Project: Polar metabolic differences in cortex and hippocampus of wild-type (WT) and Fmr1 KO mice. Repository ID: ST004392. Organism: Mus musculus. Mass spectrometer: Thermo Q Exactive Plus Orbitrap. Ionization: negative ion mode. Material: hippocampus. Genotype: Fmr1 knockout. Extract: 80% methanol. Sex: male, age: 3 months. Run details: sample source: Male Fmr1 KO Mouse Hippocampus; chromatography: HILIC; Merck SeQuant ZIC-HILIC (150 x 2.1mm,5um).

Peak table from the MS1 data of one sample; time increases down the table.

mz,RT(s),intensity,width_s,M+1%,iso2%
157.013,686,3.8e4,15,-,-
310.902,688,3.0e4,20,-,-
626.054,689,3.7e4,19,22,-
125.096,689,3.2e4,157,-,-
129.091,691,2.4e5,20,-,-
121.051,691,5.2e4,6,-,-
399.010,691,4.6e4,22,-,-
122.035,691,3.7e4,9,-,-
126.055,691,3.5e4,17,-,-
133.051,691,3.4e4,6,-,-
147.067,691,3.1e4,6,-,-
432.126,692,1.1e5,17,16,-
143.107,693,2.9e5,7,-,-
922.568,695,1.0e5,6,-,-
922.611,695,8.6e4,7,-,-
113.023,695,3.7e4,55,-,-
216.928,696,6.3e4,76,-,-
131.081,698,7.4e4,17,-,-
376.100,698,3.1e4,22,-,-
145.050,699,4.2e4,10,-,-
100.039,701,3.5e4,77,-,-
140.071,701,3.3e4,25,-,-
422.088,702,1.5e5,16,16,4
272.089,702,6.8e4,31,-,-
458.949,702,4.6e4,20,7,-
480.931,702,4.0e4,22,-,-
360.971,704,2.4e5,22,9,-
416.966,704,5.4e4,13,-,-
308.073,704,5.4e4,70,-,-
236.903,704,4.1e4,44,-,-
360.959,704,3.7e4,21,16,-
252.924,705,9.6e4,38,-,-
382.953,705,4.0e4,20,-,-
174.946,706,2.2e5,66,-,-
168.990,706,1.5e5,20,-,-
148.051,706,8.5e4,7,-,-
122.035,706,8.0e4,6,-,-
163.061,706,7.4e4,7,-,-
312.891,706,5.9e4,35,-,-
107.024,706,4.3e4,6,-,-
175.062,706,3.4e4,6,-,-
376.945,706,3.2e4,20,-,-
110.035,706,3.1e4,17,-,-
117.091,706,2.9e4,17,-,-
404.131,708,2.2e5,17,20,-
234.914,708,1.3e5,44,-,-
418.956,708,8.7e4,25,-,-
157.051,708,4.2e4,7,-,-
133.051,708,4.0e4,6,-,-
147.067,708,3.6e4,7,-,-
162.066,708,3.0e4,6,-,-
342.960,709,8.1e4,17,6,-
241.012,709,5.4e4,19,-,-
121.051,709,4.9e4,9,-,-
440.937,709,3.3e4,16,-,-
338.049,710,1.3e5,26,-,-
159.113,711,1.5e5,20,-,-
304.061,711,8.7e4,17,-,-
390.116,711,9.6e4,20,-,-
159.984,712,5.8e4,19,-,-
254.913,712,4.2e4,42,-,-
152.926,712,3.7e4,85,-,-
186.114,712,3.3e4,13,-,-
128.034,715,2.2e5,9,-,-
122.032,715,3.3e4,157,-,-
85.028,717,2.8e5,10,-,-
112.050,717,2.8e5,38,-,-
154.965,717,7.7e4,19,-,-
105.045,717,5.6e4,23,-,-
74.992,718,1.5e5,108,-,-
254.991,718,7.0e4,17,-,-
123.901,718,3.9e4,63,-,-
143.107,720,2.7e5,6,-,-
580.031,720,5.0e4,19,32,-
204.033,720,4.6e4,28,-,-
370.021,720,3.8e4,27,-,-
543.952,721,2.7e5,20,29,19
118.950,721,5.2e4,115,-,-
248.023,721,5.0e4,15,-,-
565.933,721,3.9e4,23,33,-
198.923,721,3.3e4,33,-,-
112.039,721,3.3e4,71,-,-
579.028,723,2.9e5,18,-,-
237.007,723,2.8e5,15,-,-
132.867,724,1.1e5,26,-,-
271.473,724,6.8e4,18,-,-
92.024,724,6.0e4,15,-,-
134.864,724,5.5e4,28,-,-
127.050,724,4.0e4,23,-,-
198.917,724,3.6e4,45,-,-
166.065,724,3.3e4,127,-,-
136.862,724,3.1e4,12,-,-
107.035,725,2.5e5,10,-,-
132.056,725,1.3e5,32,-,-
145.051,725,1.2e5,6,-,-
148.051,725,7.8e4,13,-,-
157.051,725,7.1e4,6,-,-
118.040,725,5.8e4,16,-,-
134.035,725,5.7e4,16,-,-
130.040,725,4.7e4,25,-,-
133.051,725,4.0e4,15,-,-
150.066,725,3.9e4,39,-,-
175.062,725,3.6e4,9,-,-
110.035,725,3.5e4,15,-,-
81.044,725,3.3e4,28,-,-
189.077,725,3.3e4,20,-,-
90.970,727,1.6e5,12,-,-
121.051,727,6.7e4,12,-,-
206.163,727,3.5e4,134,-,-
166.053,731,2.7e5,151,-,-
386.034,731,3.4e4,16,-,-
113.023,731,3.0e4,20,-,-
143.107,733,2.8e5,6,-,-
220.899,733,3.0e4,16,-,-
129.091,734,2.4e5,19,-,-
159.893,734,3.5e4,39,-,-
246.930,734,3.3e4,31,-,-
199.097,734,3.3e4,52,-,-
116.079,734,3.3e4,41,-,-
160.892,734,3.1e4,28,-,-
162.066,736,3.7e4,9,-,-
103.039,736,3.1e4,70,-,-
149.046,736,3.1e4,6,-,-
86.023,736,3.0e4,44,-,-
88.039,739,2.9e5,6,-,-
162.892,739,5.2e4,39,-,-
198.923,739,4.1e4,25,-,-
156.894,739,3.2e4,18,-,-
90.970,740,1.9e5,23,-,-
316.848,740,5.0e4,34,-,-
192.919,740,4.7e4,23,-,-
196.928,740,4.7e4,71,-,-
323.146,740,4.6e4,19,-,-
74.989,742,3.0e4,60,-,-
88.039,743,3.3e5,7,-,-
237.871,743,1.5e5,48,-,-
239.871,743,1.1e5,42,-,-
236.870,743,9.4e4,41,-,-
158.943,743,6.4e4,55,-,-
224.916,743,4.7e4,28,-,-
134.959,743,3.5e4,39,-,-
166.053,744,2.8e5,10,11,-
240.871,746,2.7e5,44,-,-
132.056,746,2.0e5,26,-,-
238.870,746,1.8e5,42,-,-
83.024,746,1.5e5,16,-,-
92.024,746,8.1e4,25,-,-
175.062,746,6.5e4,9,-,-
318.848,746,6.1e4,32,-,-
146.071,746,3.8e4,9,-,-
148.961,746,3.6e4,28,-,-
312.850,746,3.3e4,38,-,-
234.872,747,1.5e5,44,-,-
242.873,747,1.1e5,36,-,-
189.003,747,3.9e4,13,-,-
124.006,749,1.7e5,99,-,-
315.849,750,4.3e4,31,-,-
109.039,752,2.5e5,26,-,-
145.051,752,1.6e5,13,-,-
122.035,752,1.1e5,16,-,-
91.029,752,1.1e5,26,-,-
134.035,752,1.1e5,13,-,-
148.051,752,1.0e5,25,-,-
286.057,752,9.4e4,20,-,-
136.051,752,9.0e4,25,-,-
163.062,752,7.9e4,25,-,-
157.051,752,7.5e4,17,-,-
118.040,752,7.5e4,19,-,-
133.051,752,7.0e4,20,-,-
304.068,752,4.0e4,15,-,-
127.050,752,3.2e4,90,-,-
114.018,753,3.3e4,20,-,-
110.023,755,1.4e5,12,-,-
172.061,755,4.7e4,23,-,-
170.081,755,3.3e4,39,-,-
244.167,755,3.3e4,19,-,-
129.091,756,2.5e5,7,-,-
131.035,756,1.0e5,10,-,-
121.051,756,9.9e4,25,-,-
120.056,756,9.5e4,26,-,-
96.976,756,9.2e4,159,-,-
105.045,756,8.1e4,25,-,-
189.077,756,5.2e4,16,-,-
137.035,756,5.2e4,31,-,-
162.066,756,4.9e4,23,-,-
185.077,756,3.5e4,25,-,-
265.045,756,3.2e4,24,-,-
314.190,756,3.2e4,24,-,-
143.107,758,3.1e5,15,-,-
112.050,758,2.6e5,13,-,-
342.044,758,2.4e5,16,12,-
131.070,758,3.8e4,23,-,-
172.105,758,2.9e4,16,-,-
462.004,758,3.2e4,18,-,-
319.064,759,2.2e5,21,-,-
265.057,759,1.1e5,22,-,-
159.527,759,5.0e4,16,-,-
219.066,759,3.8e4,19,-,-
196.061,759,3.1e4,15,-,-
128.034,760,2.4e5,122,-,-
